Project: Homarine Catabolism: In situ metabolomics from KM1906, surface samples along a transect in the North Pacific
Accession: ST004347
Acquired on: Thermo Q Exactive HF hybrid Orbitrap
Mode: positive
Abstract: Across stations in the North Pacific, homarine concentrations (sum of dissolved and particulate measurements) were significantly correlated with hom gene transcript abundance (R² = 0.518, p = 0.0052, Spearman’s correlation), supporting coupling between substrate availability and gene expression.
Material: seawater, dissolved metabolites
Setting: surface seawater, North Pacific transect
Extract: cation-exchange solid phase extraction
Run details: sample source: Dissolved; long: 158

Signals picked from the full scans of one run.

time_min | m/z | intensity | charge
0.43 | 94.066 | 1.7e5 | -
0.44 | 86.061 | 1.7e5 | -
0.46 | 130.159 | 1.8e5 | -
0.47 | 88.113 | 1.5e5 | -
0.47 | 286.118 | 9.1e4 | -
0.75 | 131.118 | 3.2e5 | -
0.96 | 112.062 | 1.2e5 | -
0.99 | 86.061 | 1.3e5 | -
1.06 | 95.025 | 1.3e5 | -
1.14 | 265.004 | 2.2e5 | -
1.16 | 130.159 | 2.0e5 | -
1.22 | 89.108 | 2.5e5 | -
1.27 | 86.061 | 1.3e5 | -
1.34 | 125.071 | 2.0e5 | -
1.51 | 415.212 | 3.2e5 | 1
1.53 | 432.239 | 5.1e5 | 1
1.53 | 460.270 | 4.8e5 | 1
1.56 | 159.065 | 2.4e5 | -
1.56 | 177.055 | 1.4e5 | -
1.56 | 264.145 | 1.1e5 | -
1.56 | 223.097 | 9.5e4 | 1
1.58 | 236.113 | 7.4e5 | 1
1.58 | 205.144 | 2.1e5 | 1
1.58 | 222.170 | 1.8e5 | -
1.58 | 261.121 | 7.2e4 | -
1.59 | 87.045 | 1.8e5 | -
1.59 | 195.138 | 9.7e4 | -
1.61 | 191.128 | 2.8e5 | 1
1.62 | 259.148 | 1.6e6 | 1
1.62 | 101.060 | 2.8e5 | -
1.62 | 367.095 | 2.2e5 | 1
1.62 | 208.155 | 1.4e5 | -
1.62 | 172.170 | 6.8e4 | -
1.64 | 163.076 | 1.2e6 | 1
1.64 | 239.128 | 1.0e6 | 1
1.64 | 158.154 | 4.6e5 | 1
1.64 | 284.186 | 4.5e5 | 1
1.64 | 234.077 | 3.0e5 | -
1.64 | 191.164 | 2.3e5 | 1
1.64 | 183.078 | 2.0e5 | -
1.64 | 181.123 | 1.9e5 | -
1.64 | 272.970 | 1.7e5 | -
1.64 | 235.154 | 1.3e5 | -
1.64 | 202.144 | 1.2e5 | -
1.64 | 230.175 | 1.0e5 | -
1.64 | 185.118 | 1.0e5 | -
1.64 | 252.181 | 9.5e4 | -
1.64 | 171.138 | 8.0e4 | -
1.64 | 216.095 | 7.1e4 | -
1.65 | 192.139 | 1.2e5 | -
1.65 | 238.165 | 1.1e5 | -
1.65 | 221.139 | 9.2e4 | -
1.65 | 294.952 | 7.8e4 | -
1.65 | 157.123 | 7.0e4 | -
1.67 | 199.181 | 1.3e6 | 1
1.67 | 98.985 | 8.2e4 | -
1.67 | 177.149 | 7.9e4 | -
1.67 | 252.217 | 6.9e4 | -
1.67 | 272.186 | 6.8e4 | -
1.69 | 207.159 | 3.8e5 | 1
1.69 | 224.186 | 2.3e5 | 1
1.69 | 188.128 | 9.9e4 | -
1.69 | 111.081 | 8.7e4 | -
1.69 | 183.138 | 7.3e4 | -
1.70 | 217.107 | 7.0e5 | 1
1.70 | 234.134 | 2.6e5 | 1
1.70 | 173.081 | 1.5e5 | -
1.70 | 300.217 | 1.1e5 | -
1.70 | 262.165 | 1.1e5 | -
1.70 | 169.086 | 1.0e5 | -
1.70 | 171.102 | 9.0e4 | -
1.70 | 147.102 | 7.7e4 | -
1.70 | 177.112 | 6.9e4 | -
1.70 | 255.159 | 6.8e4 | -
1.72 | 163.133 | 1.9e7 | 1
1.72 | 180.160 | 6.0e6 | 1
1.72 | 149.060 | 2.1e6 | 1
1.72 | 107.071 | 1.8e6 | 1
1.72 | 211.097 | 1.1e6 | -
1.72 | 89.060 | 7.4e5 | 1
1.72 | 105.034 | 5.1e5 | 1
1.72 | 251.186 | 5.0e5 | 1
1.72 | 144.139 | 1.9e5 | -
1.72 | 101.097 | 1.6e5 | -
1.72 | 95.050 | 1.4e5 | -
1.72 | 273.127 | 1.4e5 | 1
1.72 | 153.091 | 1.3e5 | -
1.72 | 97.065 | 1.0e5 | -
1.72 | 148.097 | 8.5e4 | -
1.72 | 230.140 | 7.4e4 | -
1.73 | 208.191 | 6.8e5 | 1
1.73 | 130.087 | 4.5e5 | 1
1.73 | 256.155 | 3.6e5 | 1
1.73 | 228.123 | 2.5e5 | -
1.73 | 169.123 | 1.7e5 | -
1.73 | 83.086 | 1.4e5 | -
1.73 | 296.244 | 7.1e4 | -
1.73 | 200.128 | 6.9e4 | -
1.73 | 233.079 | 6.8e4 | -
1.75 | 73.066 | 4.6e5 | -
